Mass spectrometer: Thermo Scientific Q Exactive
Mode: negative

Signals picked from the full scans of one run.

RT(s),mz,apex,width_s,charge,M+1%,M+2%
576,296.820,3.8e5,8,1,22,-
577,97.000,9.3e5,4,-,-,-
577,78.981,4.1e5,6,-,-,-
577,96.961,3.7e6,4,-,-,-
578,78.936,4.2e5,4,-,-,-
579,98.974,6.0e5,4,-,-,-
579,97.000,8.1e5,5,-,-,-
580,96.939,9.4e5,4,-,-,-
581,579.026,2.3e6,6,1,18,5
581,585.047,5.8e5,6,1,11,4
583,97.000,5.8e5,2,-,-,-
583,97.001,5.7e5,3,-,-,-
585,96.939,7.4e5,5,-,-,-
585,133.014,4.2e5,75,-,-,-
585,505.988,7.8e6,8,1,11,3
585,426.022,1.2e6,8,1,9,-
607,242.080,5.1e6,27,1,7,-
607,280.035,7.0e5,22,1,5,-
608,168.043,3.5e6,27,1,4,-
608,96.960,4.5e5,4,-,-,-
608,611.144,4.4e5,10,-,-,-
611,482.961,5.5e5,11,1,11,4
617,131.083,1.5e6,36,-,-,-
629,105.989,1.4e6,561,-,-,-
634,742.068,6.2e5,9,1,23,5
636,611.145,1.3e6,11,-,-,-
636,305.069,7.0e5,10,2,18,-
677,145.098,4.0e6,32,1,7,1
765,201.025,4.2e5,118,1,7,-
766,217.003,1.3e6,200,-,-,-
773,147.030,6.6e5,20,1,6,-
778,88.988,5.4e5,17,-,-,-
779,96.960,7.4e5,11,-,-,-
783,191.020,2.1e6,22,1,8,2
783,116.929,1.0e6,16,-,-,-
784,194.906,1.6e6,16,-,-,-
798,75.008,3.5e6,3,1,2,-
798,119.035,3.1e6,3,-,-,-
798,89.024,3.0e6,3,1,3,-
798,103.040,6.5e5,3,-,-,-
798,98.025,5.1e5,3,-,-,-
798,111.020,4.4e5,3,-,-,-
887,119.035,1.2e6,3,1,4,-
925,119.035,4.4e6,2,1,4,-
925,75.008,4.0e6,2,1,2,-
925,89.024,3.6e6,2,1,3,-
925,103.040,7.7e5,5,1,5,-
925,129.056,6.9e5,26,-,-,-
925,87.009,5.6e5,9,-,-,-
925,98.025,5.2e5,2,-,-,-
925,111.020,4.7e5,6,-,-,-
925,117.019,4.5e5,13,1,4,-
930,130.087,1.1e6,29,1,6,-
930,116.072,5.2e5,14,1,6,-
933,147.030,7.5e5,20,1,6,-
933,133.014,4.0e5,15,1,5,-
934,191.020,5.7e6,16,1,7,5
934,116.929,1.1e6,18,-,-,-
934,88.988,5.3e5,131,-,-,-
934,111.009,4.6e5,21,1,8,4
935,196.895,1.1e6,6,-,-,-
936,194.946,1.0e6,8,-,-,-
936,176.936,4.9e5,9,-,-,-
936,96.970,1.6e7,15,1,0,1
936,78.959,5.2e6,15,-,-,-
937,254.913,4.8e5,9,-,-,-
940,119.035,2.2e6,2,1,4,-
947,174.947,1.6e6,133,-,-,-
952,121.031,5.8e6,2,-,-,-
952,134.047,2.8e6,2,1,6,-
952,119.035,1.8e6,2,1,5,-
952,120.035,7.4e5,2,-,-,-
959,294.993,3.9e5,73,-,-,-
960,119.035,1.1e6,2,-,-,-
970,119.035,1.3e6,3,1,4,1
973,119.035,1.1e6,2,-,-,-
973,120.035,5.2e5,2,-,-,-
982,121.031,4.3e6,2,-,-,-
982,119.035,3.0e6,2,1,5,-
982,120.035,5.5e5,2,-,-,-
988,119.035,2.4e6,2,1,4,-
988,120.035,4.6e5,2,-,-,-
1002,119.035,1.8e6,2,1,4,-
1005,119.035,1.7e6,2,1,4,-
1011,134.047,2.1e6,3,1,5,-
1014,195.906,8.1e5,126,-,-,-
1014,272.883,4.3e5,99,-,-,-
1026,119.035,2.9e6,2,1,5,-
1026,75.008,1.6e6,2,-,-,-
1026,103.040,4.8e5,2,-,-,-
1026,120.035,4.8e5,2,-,-,-
1031,121.031,8.2e6,2,-,-,-
1031,119.035,4.3e6,2,1,5,-
1031,120.035,1.4e6,2,-,-,-
1031,111.020,4.1e5,2,-,-,-
1037,119.035,1.3e6,2,-,-,-
1041,119.035,1.5e6,2,1,5,76
1043,194.906,5.0e6,127,-,-,-
1053,121.031,7.4e6,2,-,-,-
1053,119.035,4.7e6,2,1,5,-
1053,75.008,2.1e6,2,-,-,-
1053,120.035,1.1e6,2,-,-,-
1053,103.040,6.8e5,2,-,-,-
1053,111.020,5.5e5,2,-,-,-
1053,134.047,2.4e6,2,1,5,-
1053,130.087,6.7e5,3,1,6,-
1058,126.905,1.8e6,150,-,-,-
1061,235.953,2.3e6,87,-,-,-
1069,155.002,1.0e7,204,1,2,4
1069,119.035,1.2e6,3,1,5,-
1070,232.979,3.9e5,113,-,-,-
1072,76.970,4.1e5,2,-,-,-
1075,156.001,5.3e5,205,-,-,-
1076,94.981,7.8e6,96,-,-,-
1078,172.958,2.5e6,109,-,-,-
1078,154.947,9.9e5,105,-,-,-
1080,95.980,4.2e5,93,-,-,-
1083,76.970,4.5e5,69,-,-,-
